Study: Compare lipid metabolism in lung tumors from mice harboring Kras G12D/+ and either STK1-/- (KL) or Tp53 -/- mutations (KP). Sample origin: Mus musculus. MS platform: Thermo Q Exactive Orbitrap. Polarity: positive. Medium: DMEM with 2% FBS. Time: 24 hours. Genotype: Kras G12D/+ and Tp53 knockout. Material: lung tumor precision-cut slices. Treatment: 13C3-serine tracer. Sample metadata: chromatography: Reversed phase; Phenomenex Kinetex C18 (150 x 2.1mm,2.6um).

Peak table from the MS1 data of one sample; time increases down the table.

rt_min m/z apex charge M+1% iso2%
12.01 649.520 8.6e5 - - -
12.02 859.652 3.5e6 1 49 26
12.02 897.773 2.8e6 1 43 52
12.02 750.597 1.9e6 - - -
12.02 1535.177 1.6e6 1 101 -
12.02 1553.127 1.6e6 - - -
12.02 837.547 1.3e6 - - -
12.02 875.771 1.1e6 - - -
12.02 627.535 1.1e6 - - -
12.02 825.755 9.8e5 - - -
12.02 789.546 8.3e5 - - -
12.02 861.810 8.3e5 - - -
12.02 932.845 6.8e5 - - -
12.03 1550.109 5.3e6 1 92 -
12.03 859.604 4.2e6 - - -
12.03 1532.063 2.4e6 1 98 49
12.03 769.593 2.2e6 1 36 -
12.03 712.527 1.7e6 1 63 -
12.03 513.201 1.5e6 - - -
12.03 626.522 1.2e6 - - -
12.03 860.314 1.0e6 3 167 -
12.03 625.499 8.6e5 - - -
12.03 531.462 8.1e5 - - -
12.03 1408.111 7.4e5 1 97 -
12.03 678.507 6.6e5 - - -
12.04 750.544 3.5e6 1 61 -
12.04 1484.058 2.0e6 1 89 -
12.04 836.543 1.4e6 - - -
12.04 868.642 1.1e6 - - -
12.04 1456.076 1.1e6 1 87 -
12.04 846.754 9.6e5 - - -
12.04 683.597 7.5e5 - - -
12.04 1556.072 7.2e5 - - -
12.04 1474.123 6.7e6 - - -
12.04 704.522 4.7e6 1 42 -
12.04 896.770 4.7e6 - - -
12.04 889.021 4.4e6 2 89 -
12.04 719.605 3.4e6 1 49 21
12.04 1527.111 2.8e6 - - -
12.04 1498.126 2.7e6 1 94 -
12.04 755.540 1.2e6 - - -
12.04 749.617 7.0e5 - - -
12.05 512.197 7.1e6 - - -
12.05 870.754 5.4e6 1 73 -
12.05 1508.063 3.3e6 1 103 56
12.05 1462.123 3.2e6 1 73 -
12.05 815.992 2.7e6 2 102 -
12.05 1265.846 2.7e6 1 88 31
12.05 625.519 2.6e6 - - -
12.05 601.519 2.5e6 1 46 -
12.05 1194.817 2.2e6 - - -
12.05 974.749 2.1e6 1 47 -
12.05 788.519 1.8e6 1 60 -
12.05 920.770 1.8e6 - - -
12.05 1432.074 1.4e6 - - -
12.05 923.780 1.4e6 - - -
12.05 931.842 1.3e6 - - -
12.05 1422.091 1.1e6 - - -
12.05 814.559 1.1e6 - - -
12.05 1441.045 1.0e6 - - -
12.05 815.555 1.0e6 - - -
12.05 544.457 9.5e5 - - -
12.06 858.601 6.9e6 - - -
12.06 873.764 6.7e6 1 49 -
12.06 1432.112 2.7e6 1 86 102
12.06 522.597 2.4e6 1 56 -
12.06 1777.036 2.3e6 1 84 66
12.06 738.540 2.2e6 1 37 -
12.06 1630.978 2.0e6 1 65 -
12.06 902.028 2.0e6 2 86 -
12.06 1522.123 1.5e6 - - -
12.06 778.537 1.5e6 1 50 -
12.06 816.554 1.4e6 - - -
12.06 829.000 1.3e6 2 99 -
12.06 860.608 1.3e6 - - -
12.06 1417.046 1.2e6 - - -
12.06 1455.118 1.0e6 - - -
12.06 696.495 8.2e5 - - -
12.07 947.780 6.9e6 1 73 22
12.07 944.770 6.2e6 1 63 26
12.07 714.619 3.0e6 1 52 -
12.07 657.235 2.8e6 1 35 -
12.07 1549.143 1.8e6 - - -
12.07 774.543 1.8e6 1 75 -
12.07 705.562 1.1e6 - - -
12.07 973.796 1.0e6 - - -
12.07 711.561 1.0e6 - - -
12.07 780.590 1.0e6 - - -
12.07 818.605 9.8e5 - - -
12.07 1291.863 6.8e5 - - -
12.08 820.584 6.7e6 1 57 16
12.08 1574.155 5.0e6 1 87 34
12.08 804.574 1.3e6 - - -
12.08 1426.118 1.3e6 - - -
12.08 1515.183 9.9e5 - - -
12.09 1480.131 4.3e6 1 92 47
12.09 677.532 1.4e6 - - -
12.10 1476.096 7.2e6 1 97 55
12.10 1408.074 6.4e6 1 74 40
12.10 1465.169 5.4e6 1 113 55
12.10 1440.099 1.7e6 1 89 -
12.10 1533.108 1.2e6 - - -
12.10 1335.851 1.2e6 1 78 -
12.11 739.582 2.3e6 - - -
12.11 676.528 2.5e6 - - -
12.11 502.498 7.4e5 - - -
12.12 1427.125 9.6e5 - - -
12.13 1411.090 1.3e6 - - -
12.14 611.184 8.8e5 - - -
12.15 724.999 1.7e6 - - -
12.15 744.333 1.6e6 - - -
12.17 1496.048 3.1e6 1 93 -
12.17 1474.150 2.2e6 - - -
12.17 1533.148 1.7e6 - - -
12.17 551.503 7.5e5 - - -
12.18 794.624 2.7e6 - - -
12.18 1514.096 2.3e6 1 109 -
12.18 607.508 1.7e6 - - -
12.18 610.183 1.5e6 - - -
12.18 1506.147 4.9e6 1 81 58
12.18 1426.085 3.3e6 1 89 52
12.18 1438.121 3.1e6 1 97 45
12.19 1490.054 8.9e5 - - -
12.20 795.599 1.7e6 - - -
12.20 1480.072 1.7e6 - - -
12.20 1577.171 1.1e6 - - -
12.20 1441.045 9.5e5 - - -
12.21 754.538 4.9e6 1 63 -
12.21 1490.096 4.7e6 1 96 -
12.21 705.561 4.5e6 - - -
12.21 766.677 3.8e6 1 64 -
12.21 1534.160 2.3e6 1 83 -
12.21 1416.042 1.9e6 1 104 -
12.21 765.525 1.2e6 - - -
12.21 706.521 1.2e6 - - -
12.22 583.508 5.8e6 1 42 -
12.22 816.589 4.6e6 1 45 -
12.22 746.509 4.5e6 1 40 -
12.22 1498.061 2.7e6 1 95 -
12.22 730.538 2.7e6 1 60 -
12.22 1516.115 1.6e6 - - -
12.22 1511.163 1.4e6 - - -
12.22 708.545 1.1e6 - - -
12.23 1434.090 6.3e6 1 89 48
12.23 1467.102 2.4e6 - - -
12.23 502.293 9.1e5 - - -
12.24 1492.111 6.9e6 1 69 -
12.24 1480.161 2.9e6 - - -
12.24 1551.155 2.1e6 - - -
12.24 822.601 1.8e6 - - -
12.24 1437.102 9.2e5 - - -
12.25 1508.105 6.6e6 1 84 -
12.25 1512.170 2.2e6 1 78 -
12.25 669.334 1.3e6 - - -
12.25 1400.048 1.1e6 - - -
12.25 707.578 4.3e6 1 33 -
12.25 553.568 3.7e6 1 46 -
12.25 571.579 3.0e6 1 42 -
12.25 862.672 1.3e6 - - -
12.26 1552.168 6.7e6 1 88 -
12.26 790.538 8.9e5 - - -
12.27 1442.059 6.6e6 1 80 -
12.27 1534.119 3.3e6 1 98 -
12.27 1578.182 2.7e6 1 115 -
12.27 765.600 1.7e6 - - -
12.27 564.535 1.3e6 - - -
12.27 823.603 1.0e6 - - -
12.28 1452.068 6.8e6 1 47 -
12.28 753.552 2.4e6 - - -
12.28 747.599 2.1e6 - - -
12.28 559.508 1.0e6 - - -
12.28 770.871 7.8e5 - - -
12.29 585.524 3.6e6 1 49 -
12.29 1418.058 1.9e6 1 123 -
12.29 609.524 1.0e6 - - -
12.30 764.597 7.3e6 - - -
12.30 1476.076 5.7e6 1 70 -
12.30 1466.056 1.3e6 - - -
12.30 722.511 1.1e6 - - -
12.30 1566.147 9.4e5 - - -
12.31 1436.067 3.0e6 1 95 44
12.31 1452.100 2.7e6 1 98 50
12.31 780.553 1.3e6 - - -
12.31 821.741 9.6e5 - - -
12.32 577.519 5.4e6 1 50 -
12.32 1536.134 3.1e6 - - -
12.32 736.631 2.5e6 - - -
12.32 1420.070 1.7e6 1 75 -
12.32 546.524 1.7e6 - - -
12.32 1468.074 4.3e6 1 86 -
12.32 1500.079 2.1e6 1 99 -
12.32 556.493 1.3e6 - - -
12.32 561.524 1.1e6 - - -
12.33 1482.145 2.2e6 1 86 35
12.33 521.456 2.2e6 - - -
12.33 577.488 1.1e6 - - -
12.33 1499.122 1.1e6 - - -
12.33 522.525 7.2e5 - - -
12.34 1508.163 5.6e6 1 96 51
12.34 946.776 5.6e6 - - -
12.34 721.547 4.8e6 1 21 -
12.34 730.574 4.4e6 1 40 -
12.34 688.527 3.9e6 1 37 -
12.34 1513.138 3.6e6 - - -
12.34 1537.139 2.4e6 - - -
12.34 1467.061 1.3e6 - - -
12.34 897.772 1.1e6 - - -
12.34 577.500 1.1e6 - - -
12.34 1132.772 1.1e6 1 73 -
12.34 824.752 9.0e5 - - -
12.34 1532.189 7.0e5 - - -
12.35 772.524 2.0e6 1 53 -
12.35 1472.100 1.2e6 - - -
12.35 994.785 1.1e6 1 86 -
12.36 732.590 5.6e6 - - -
12.36 837.614 5.2e6 - - -
12.36 788.675 1.5e6 1 58 -
12.36 1563.206 1.5e6 1 101 -
12.36 1505.132 1.4e6 - - -
12.36 778.564 1.4e6 - - -
12.36 870.657 1.1e6 - - -
12.36 970.785 9.9e5 - - -
12.36 929.836 6.7e5 - - -
12.37 1568.162 6.1e6 1 103 -
12.37 1581.203 2.4e6 - - -
12.37 1560.136 2.0e6 1 86 99
12.37 856.582 2.0e6 1 58 -
12.37 1549.188 1.7e6 - - -
12.37 840.574 1.4e6 - - -
12.37 1511.086 1.1e6 - - -
12.37 1537.192 1.0e6 1 80 -
12.37 876.773 8.2e5 - - -
12.38 861.668 5.4e6 1 50 23
12.38 798.600 5.0e6 1 58 18
12.38 1552.126 3.5e6 1 108 -
12.38 630.509 2.7e6 1 44 -
12.38 804.591 2.1e6 1 59 -
12.38 1538.148 2.1e6 1 62 -
12.38 1604.201 2.1e6 1 82 50
12.38 1628.201 1.6e6 1 94 -
12.38 1668.193 1.5e6 1 95 105
12.38 1542.089 1.4e6 1 131 -
12.38 551.503 1.1e6 - - -
12.38 1586.149 1.0e6 1 107 -
12.38 1583.181 9.8e5 1 93 -
12.38 997.796 6.8e5 - - -
12.38 745.621 6.6e6 1 44 13
12.38 1526.112 2.8e6 1 92 -
12.38 733.595 2.7e6 - - -
12.38 800.559 2.5e6 - - -
12.38 1516.074 2.5e6 1 92 -
12.38 814.534 2.1e6 1 50 -
12.38 802.625 1.9e6 - - -
12.38 690.543 1.7e6 1 50 -
12.38 1626.144 1.7e6 1 110 77
12.38 704.559 1.6e6 - - -
12.38 1558.121 1.5e6 1 82 -
12.38 823.748 1.5e6 - - -
12.38 773.614 1.2e6 - - -
12.38 611.540 1.1e6 - - -
12.38 680.524 7.6e5 - - -
12.38 845.608 7.3e5 - - -
12.38 974.799 6.9e5 - - -
12.39 651.535 2.7e6 - - -
12.39 1510.081 8.6e5 - - -
12.39 1473.106 8.4e5 - - -
12.39 1614.228 8.2e5 - - -
12.40 1644.194 4.8e6 1 117 59
12.40 1518.088 3.4e6 1 86 54
12.40 1580.199 3.2e6 - - -
12.40 1584.099 2.8e6 1 82 81
12.40 1514.144 1.6e6 1 61 -
12.40 1536.185 1.4e6 - - -
12.40 1531.142 1.3e6 - - -
12.40 534.524 1.2e6 - - -
12.40 552.535 9.8e5 - - -
12.40 605.550 9.2e5 - - -
12.41 762.543 7.3e6 1 50 -
12.41 1602.145 4.9e6 1 104 70
12.41 1492.074 2.0e6 1 112 -
12.41 1563.154 1.6e6 - - -
12.41 801.561 9.7e5 - - -
12.41 705.562 8.5e5 - - -
12.41 1593.165 8.3e5 - - -
12.42 832.582 4.5e6 1 50 -
12.42 818.589 1.0e6 - - -
12.42 776.615 1.0e6 1 62 -
12.42 682.598 7.3e5 - - -
12.43 1558.173 3.8e6 1 85 46
12.43 860.615 3.4e6 1 46 -
12.43 1311.850 1.6e6 1 73 -
12.44 780.590 6.4e6 1 43 -
12.44 1560.096 4.8e6 1 96 70
12.44 1534.178 3.9e6 1 85 -
12.44 1494.087 3.8e6 1 103 -
12.44 1502.113 2.8e6 1 96 -
12.44 806.606 8.5e5 - - -
12.44 627.520 6.8e5 - - -
12.44 1540.163 6.8e5 - - -
12.45 790.536 4.0e6 1 47 -
12.45 1552.170 3.3e6 1 93 -
12.45 1517.133 2.0e6 - - -
12.45 628.516 8.0e5 - - -
12.45 1478.153 7.4e6 1 108 -
12.45 1466.152 4.6e6 1 91 40
12.45 1338.870 2.4e6 - - -
12.45 1488.173 1.5e6 1 115 -
12.46 1442.095 1.5e6 - - -
12.46 1595.246 8.9e5 - - -
12.47 790.612 5.0e6 - - -
12.47 604.538 2.8e6 - - -
12.47 1444.112 1.7e6 1 106 -
12.47 1527.221 1.5e6 1 105 -
12.47 903.036 1.2e6 2 111 -
12.47 757.593 1.2e6 - - -
12.47 1483.093 8.8e5 - - -
12.47 756.531 7.8e5 - - -
12.47 1469.122 7.5e5 - - -
12.48 627.534 7.0e6 1 48 -
12.48 1337.867 3.4e6 - - -
12.48 512.197 1.7e6 - - -
12.48 1507.095 1.2e6 1 74 -
12.49 1394.094 2.3e6 1 83 -
12.49 818.569 1.1e6 - - -
12.49 1450.122 9.8e5 1 118 -
12.49 830.509 8.0e5 - - -
12.49 806.651 7.1e5 - - -
12.49 1522.115 6.8e5 - - -
12.50 603.535 5.0e6 - - -
12.50 1530.142 3.4e6 1 132 -
12.50 1444.072 2.3e6 1 91 -
12.50 1489.102 2.2e6 1 97 -
12.50 1468.073 1.3e6 - - -
12.50 1477.141 1.3e6 - - -
12.50 791.615 1.1e6 - - -
12.50 1293.877 1.0e6 - - -
12.50 1469.171 8.6e5 - - -
12.51 582.509 5.0e6 1 40 -
12.51 1465.137 4.0e6 - - -
12.51 547.472 3.4e6 - - -
12.51 756.590 2.1e6 - - -
12.51 1339.874 1.4e6 - - -
12.51 1420.075 1.3e6 - - -
12.51 606.509 1.0e6 - - -
12.51 840.648 1.0e6 - - -
12.51 1422.082 9.2e5 - - -
12.51 844.585 8.6e5 - - -
12.51 1482.089 8.4e5 - - -
12.52 1489.139 4.7e6 - - -
12.52 548.476 2.2e6 - - -
12.52 886.631 2.1e6 1 68 -
12.52 1443.099 9.6e5 - - -
12.52 1541.122 8.7e5 - - -
12.52 629.541 7.2e5 - - -
12.52 1509.196 2.8e6 - - -
12.52 799.603 8.2e5 - - -
12.52 772.641 8.0e5 - - -
12.53 782.606 4.0e6 1 38 14
12.53 731.692 3.2e6 1 36 -
12.53 714.544 3.0e6 1 45 -
12.53 1493.172 1.4e6 - - -
12.53 730.564 9.1e5 - - -
12.54 656.525 4.2e6 1 48 -
12.54 1490.145 3.5e6 - - -
12.54 1561.198 9.0e5 - - -
12.54 535.509 8.4e5 - - -
12.55 551.632 5.7e6 1 25 -
12.55 537.535 2.6e6 1 34 -
12.55 1456.159 2.4e6 1 71 -
12.55 1497.198 2.4e6 1 74 -
12.55 1554.187 2.4e6 1 102 -
12.55 1565.225 1.1e6 1 79 73
12.55 766.682 1.1e6 - - -
12.55 653.550 1.0e6 - - -
12.55 1502.155 6.5e5 - - -
12.56 678.545 6.6e6 1 46 12
12.56 1532.196 4.8e6 1 65 -
12.56 1480.164 4.4e6 1 85 -
12.56 1499.214 3.2e6 1 77 43
12.56 778.626 2.5e6 - - -
12.56 1494.185 1.8e6 1 76 -
12.56 970.719 1.4e6 - - -
12.56 1564.121 7.8e5 - - -
12.57 730.540 5.1e6 - - -
12.57 771.636 2.1e6 - - -
12.57 1512.137 2.0e6 1 105 -
12.57 1492.167 1.2e6 - - -
12.57 1549.232 7.0e5 - - -
12.58 1464.173 7.0e6 1 77 -
12.58 764.559 2.9e6 1 54 -
12.58 826.676 2.6e6 1 54 -
12.58 1496.102 2.5e6 1 99 -
12.58 758.605 1.8e6 1 48 -
12.58 844.605 1.4e6 - - -
12.58 1514.193 1.4e6 - - -
12.58 828.641 1.2e6 - - -
12.58 1378.064 1.2e6 1 58 109
12.58 858.598 7.1e5 - - -
12.58 816.552 6.9e5 - - -
12.58 639.498 6.5e5 - - -
